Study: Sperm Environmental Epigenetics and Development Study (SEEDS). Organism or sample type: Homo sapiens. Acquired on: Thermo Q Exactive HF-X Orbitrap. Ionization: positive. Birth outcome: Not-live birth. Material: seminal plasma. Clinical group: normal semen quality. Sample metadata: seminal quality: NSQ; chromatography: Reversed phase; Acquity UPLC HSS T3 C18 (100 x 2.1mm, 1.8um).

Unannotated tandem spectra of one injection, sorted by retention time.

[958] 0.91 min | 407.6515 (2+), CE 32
70.0286 5
84.0444 11
87.0553 6
88.0395 34
99.0548 7
110.0714 40
114.0552 7
130.0504 5
141.0662 16
142.0496 4
147.0775 5
159.0766 100
187.0714 30
235.0847 5
253.0925 19
349.1257 6
350.1173 5
367.1349 4
368.1194 6
399.1621 11
482.1589 6
514.1857 7
628.2287 17

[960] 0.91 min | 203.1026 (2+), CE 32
60.0447 14
70.0652 6
84.0446 6
84.0809 13
98.0965 9
112.1122 54
116.0707 76
126.0553 14
129.1388 100
130.0868 6
138.0551 12
143.1180 10
144.0660 7
161.1288 6
185.0926 7
203.1015 25

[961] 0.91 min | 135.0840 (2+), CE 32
86.0965 34
87.1001 11
95.0603 5
107.0494 8
107.0855 5
110.0714 100
111.0742 4
156.0770 44

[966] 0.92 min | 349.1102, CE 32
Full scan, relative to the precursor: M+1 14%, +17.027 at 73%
203.0526 13
349.1105 100

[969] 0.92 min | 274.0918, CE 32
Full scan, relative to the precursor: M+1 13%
60.0447 16
84.0445 7
85.0282 5
96.0442 6
103.0388 11
110.0597 9
112.0395 6
120.0445 11
121.0284 100
122.0602 11
123.0449 8
126.0556 7
130.0504 5
136.0395 10
138.0551 11
150.0547 17
151.0390 24
154.0499 10
160.0359 5
166.0503 13
167.0338 71
168.0657 6
172.0602 15
178.0499 13
179.0340 23
182.0452 6
184.0614 8
186.0761 5
196.0611 22
197.0447 50
214.0714 18
215.0547 11
232.0826 14
256.0830 9
257.0481 8
274.0882 70

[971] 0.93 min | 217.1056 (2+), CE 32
70.0656 11
72.0809 39
84.0446 100
84.0810 41
84.0916 5
85.0482 4
102.0556 14
106.0499 8
115.0878 5
116.0715 11
126.0919 9
129.1392 6
130.0504 18
130.0855 18
130.1217 7
139.0949 6
154.0603 5
154.0867 29
157.1005 5
158.0842 15
170.9141 32
171.1140 6
175.1158 22
175.1466 14
181.1051 25
186.9702 5
188.9239 32
198.9109 9
198.9823 9
199.0986 12
199.1451 4
200.0972 11
202.9637 6
286.1505 39
286.2140 5
304.1630 17

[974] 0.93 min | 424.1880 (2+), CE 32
84.0446 15
84.0809 29
102.0552 8
110.0714 64
122.0716 3
129.1024 28
130.0505 4
148.0605 8
167.0932 10
178.0612 5
195.0873 20
230.6243 7
259.1286 3
266.1617 3
272.6162 3
276.1553 8
288.1448 3
304.1518 10
314.1350 5
323.1820 4
350.1462 7
350.6615 22
351.1613 8
359.6686 8
378.1406 14
415.1830 11
415.6811 4
424.1884 100
435.1619 8
470.2382 5
544.2205 5
572.2252 3

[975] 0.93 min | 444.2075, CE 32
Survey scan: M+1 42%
72.0809 48
118.0863 100

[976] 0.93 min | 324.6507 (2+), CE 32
70.0651 13
74.0602 12
82.0651 26
84.0444 39
87.0553 47
88.0394 20
97.0284 17
110.0716 100
112.0514 50
116.0708 12
128.0700 10
129.0650 10
136.0756 32
143.0821 11
158.0922 12
171.0761 12
175.1191 42
188.1030 16
195.0880 30
202.6057 11
272.6216 20
285.6109 15
286.1594 11
288.1086 11
293.1350 31
304.1617 48
305.1376 14
307.1380 20
307.6307 15
315.6457 26
316.1408 22
319.1404 10
323.1451 11
415.1932 15
433.2036 32
544.2344 12

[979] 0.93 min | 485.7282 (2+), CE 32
110.0715 100
156.0771 4
195.0875 18
204.0881 6
305.1348 7
312.0646 5
319.1437 9
323.1468 4
369.0871 10
381.1923 10
395.1903 16
395.6957 5
404.1966 10
476.7217 7
477.2196 7
485.7290 88
652.3062 7
833.3756 4

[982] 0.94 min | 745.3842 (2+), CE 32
129.1023 40
130.0504 3
138.0555 3
140.0712 5
147.0773 4
185.0911 4
212.1023 5
230.1116 3
240.1344 9
274.0907 3
275.1722 6
302.8073 4
390.2732 3
649.2061 4
663.8238 6
727.8917 4
736.3918 23
736.8724 45
737.3644 14
745.3878 100
874.4952 5

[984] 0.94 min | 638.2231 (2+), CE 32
181.6399 6
216.0557 6
340.1239 10
438.1314 11
448.6033 7
598.1934 9
598.6865 8
606.6995 15
607.1938 21
607.7018 11
615.7161 16
616.2167 33
616.7186 12
620.6978 10
629.2105 27
629.7083 16
638.2259 100

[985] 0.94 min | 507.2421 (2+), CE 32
84.0811 7
87.0562 3
88.0392 4
110.0714 41
129.1027 9
130.0882 2
191.0656 5
215.5168 3
235.0857 4
241.1287 3
253.0932 7
315.1682 3
328.6632 7
349.1259 3
390.0648 3
392.7066 24
393.2177 5
404.2408 6
434.1982 4
434.6798 4
443.2031 4
443.7003 4
450.2245 4
458.2272 2
482.1688 3
489.2327 4
489.7241 4
490.2103 3
498.2415 11
498.7318 15
499.2306 6
507.2440 100
519.2548 6
532.3240 6
647.3422 10
784.4033 4

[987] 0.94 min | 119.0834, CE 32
56.0578 8
72.0809 32
73.0844 100

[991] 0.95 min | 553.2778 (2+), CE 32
84.0445 5
84.0810 14
101.0706 3
102.0549 3
110.0721 2
129.1024 38
130.0502 9
140.0705 7
147.0763 11
156.0776 2
159.0773 2
168.0655 5
170.0451 2
185.0924 4
186.1238 9
199.0716 2
200.1040 2
203.1027 18
217.0835 4
231.0979 14
234.1087 11
240.1358 9
258.1449 2
360.1400 3
419.2236 6
429.2297 2
438.2311 6
530.2609 2
544.2732 3
544.7797 4
553.2780 100
559.2772 3
618.3229 6
746.4183 3
872.4426 3
875.4471 3

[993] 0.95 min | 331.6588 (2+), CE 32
56.0497 20
70.0655 19
74.0602 97
84.0445 73
101.0712 12
102.0553 26
112.0878 12
115.0869 14
130.0509 20
140.0709 25
147.0763 21
167.0823 5
168.0668 18
175.1198 17
185.0934 16
195.0758 8
203.1025 72
204.1068 6
213.0867 9
231.0988 30
251.1122 7
268.1376 5
269.1252 11
286.1537 24
292.1295 6
303.1799 14
304.1648 16
322.1626 6
322.6558 10
397.1780 6
414.2100 7
415.1956 17
432.2204 100
433.2155 21
561.2667 39
562.2632 8

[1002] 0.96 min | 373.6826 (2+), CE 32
84.0445 9
84.0809 24
85.0845 6
88.0394 5
110.0719 7
129.1024 100
130.0516 6
130.1059 49
133.0611 4
136.0760 11
147.0769 9
147.1127 5
195.0838 5
222.1221 6
223.1275 12
240.1345 21
241.1372 47
298.1599 7
355.1784 4
365.1688 5
373.6822 14

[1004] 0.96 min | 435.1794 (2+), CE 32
84.0442 12
84.0802 4
88.0387 6
102.0546 9
110.0713 32
129.1032 6
130.0500 8
147.0771 8
150.7089 5
159.0762 17
187.0702 6
195.0824 5
211.7469 4
245.0809 5
262.1028 6
264.1385 4
289.0836 9
316.5748 7
337.1486 11
350.1460 5
352.5684 8
353.0718 12
361.5654 7
378.1385 8
425.6059 9
435.1814 100
544.2156 5

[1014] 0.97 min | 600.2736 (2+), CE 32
84.0803 4
87.0552 4
88.0393 3
110.0714 19
112.0868 2
115.0865 2
129.1016 4
141.0662 3
159.0762 12
175.1194 2
187.0717 5
253.0931 5
328.6618 3
392.7070 8
393.2048 3
404.2361 4
450.2225 2
507.2376 3
519.2469 4
525.2090 2
527.2241 3
527.7211 2
532.3185 6
536.2285 7
536.7274 3
542.7634 5
543.2630 2
553.1937 2
591.2686 8
591.7676 8
592.2632 3
600.2750 100
647.3428 6
656.3148 2
784.4088 5
899.4390 2

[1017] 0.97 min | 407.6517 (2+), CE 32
85.0285 13
110.0713 5
145.0494 7
159.0766 12
204.1231 100
205.1261 6

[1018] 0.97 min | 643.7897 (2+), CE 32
99.0553 2
110.0714 21
112.0872 2
129.1024 7
141.0663 3
159.0764 9
187.0715 4
225.0986 2
234.1466 2
253.0919 4
268.1789 2
383.7017 1
390.2477 2
436.2235 10
436.7231 3
491.2947 2
493.7347 2
514.3079 2
525.2165 2
550.7588 3
553.2025 2
586.2756 5
586.7787 3
591.2704 6
591.7663 3
602.3297 1
619.3526 6
626.2703 1
634.7859 6
635.2798 8
635.7739 3
643.7897 100
668.2228 2
734.3819 6
871.4356 4
986.4595 1

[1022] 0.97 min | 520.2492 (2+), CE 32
84.0808 4
88.0396 3
110.0716 29
112.0871 2
113.0714 8
114.0554 3
129.1018 4
130.0517 2
130.0869 2
147.0759 3
158.0955 2
190.0640 3
228.1003 3
235.0811 2
244.0925 2
253.0961 4
328.6595 3
333.0798 3
392.7074 10
393.2030 3
404.2272 7
405.7183 5
435.1708 2
447.6947 2
456.2069 6
456.7031 2
490.2063 4
498.7293 6
499.2294 4
511.2456 9
511.7426 14
512.2343 3
520.2518 100
532.3213 5
647.3522 6
784.4276 2

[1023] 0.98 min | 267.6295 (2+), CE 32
56.0498 16
70.0653 19
72.0808 8
74.0601 73
84.0445 59
84.0809 10
97.9914 8
102.0554 16
110.0719 43
112.0870 8
115.0881 8
116.0710 19
129.1022 12
140.0703 14
156.0775 23
158.0931 14
167.0800 8
175.1186 50
176.0835 16
185.0923 12
197.0588 11
203.1036 34
213.0876 9
221.1029 31
225.0546 16
228.0992 11
249.0985 41
250.0488 9
250.1011 14
285.0182 8
286.0727 100
286.1446 9
287.1354 9
304.1625 74
415.1888 14
433.2007 51

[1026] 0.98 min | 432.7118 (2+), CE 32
60.0444 8
60.0558 3
70.0653 14
84.0443 11
84.0812 6
102.0547 10
110.0714 9
112.0864 8
115.0869 8
116.0703 11
129.0656 6
129.1025 7
147.0767 7
158.0921 14
175.0708 4
175.0817 4
175.1182 43
187.0694 3
195.0789 4
269.1222 3
286.1538 4
287.1422 3
304.1632 21
415.1975 6
416.1788 3
423.7070 7
424.2060 3
432.7119 100

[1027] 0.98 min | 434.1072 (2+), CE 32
70.0289 12
70.0651 13
72.0808 29
84.0443 35
84.0810 18
88.0392 13
101.0709 14
102.0550 13
110.0716 100
112.0872 12
116.0711 13
118.0861 59
129.0672 9
129.1027 20
130.0508 19
147.0786 11
158.0914 10
159.0774 14
175.1194 24
187.0696 10
224.0402 9
231.0851 18
253.0942 22
304.1611 14
352.5733 14
361.5800 18
372.1789 13
410.5229 39
410.8582 15
428.2018 9
428.5283 8
500.2504 15
500.7570 11
557.7599 16
615.2785 26
615.7791 13

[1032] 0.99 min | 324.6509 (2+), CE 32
55.0545 8
72.0808 100
84.0444 4
84.0808 12
102.0549 8
110.0713 6
129.1023 46
147.0778 4
186.1237 12
201.1235 24
221.1030 5
229.1182 8
234.1090 10
249.0966 6
384.1867 4
402.1984 4
419.2244 22
420.2263 5
530.2589 5
548.2683 12

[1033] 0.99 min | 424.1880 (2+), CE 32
70.0650 8
74.0602 24
84.0446 46
84.0806 59
88.0400 9
102.0553 19
102.0891 6
110.0714 96
129.1018 73
130.0505 13
147.0781 10
155.5656 8
159.0770 9
167.0882 10
195.0876 16
203.1037 19
318.8224 11
350.1591 8
350.6628 28
359.6694 15
378.1467 14
405.5291 9
424.1913 100
477.7405 11
492.7477 10
741.5600 8

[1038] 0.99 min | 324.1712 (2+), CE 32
55.0546 8
72.0809 100
84.0443 5
84.0808 13
102.0552 7
110.0713 6
112.0517 5
129.1023 50
147.0760 5
186.1233 14
201.1235 25
221.1035 6
229.1179 10
234.1084 12
249.0983 7
384.1885 4
402.2018 5
419.2254 28
420.2249 5
530.2526 6
548.2687 16

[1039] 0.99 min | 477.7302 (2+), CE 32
110.0714 100
129.1014 8
136.0759 4
167.0918 5
195.0873 16
319.1398 11
373.1997 8
387.1936 19
387.6922 4
396.2033 12
396.6992 4
468.7230 6
469.2184 5
477.7311 89
636.3235 6

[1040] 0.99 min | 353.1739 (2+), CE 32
56.0498 17
74.0601 86
84.0444 52
84.0809 28
101.0707 11
102.0549 20
129.1023 100
130.0501 19
140.0706 30
147.0765 25
159.0778 6
167.0824 5
168.0651 18
185.0923 18
203.1026 80
204.1061 5
213.0863 9
218.1133 16
222.1250 7
231.0977 36
240.1339 33
258.1454 8
293.6448 6
311.1734 8
313.6428 9
329.1815 16
344.1707 7
346.2091 13
353.1746 15
440.2159 10
457.2419 11
458.2294 10
475.2509 51
476.2531 8
586.2822 5
604.2914 13
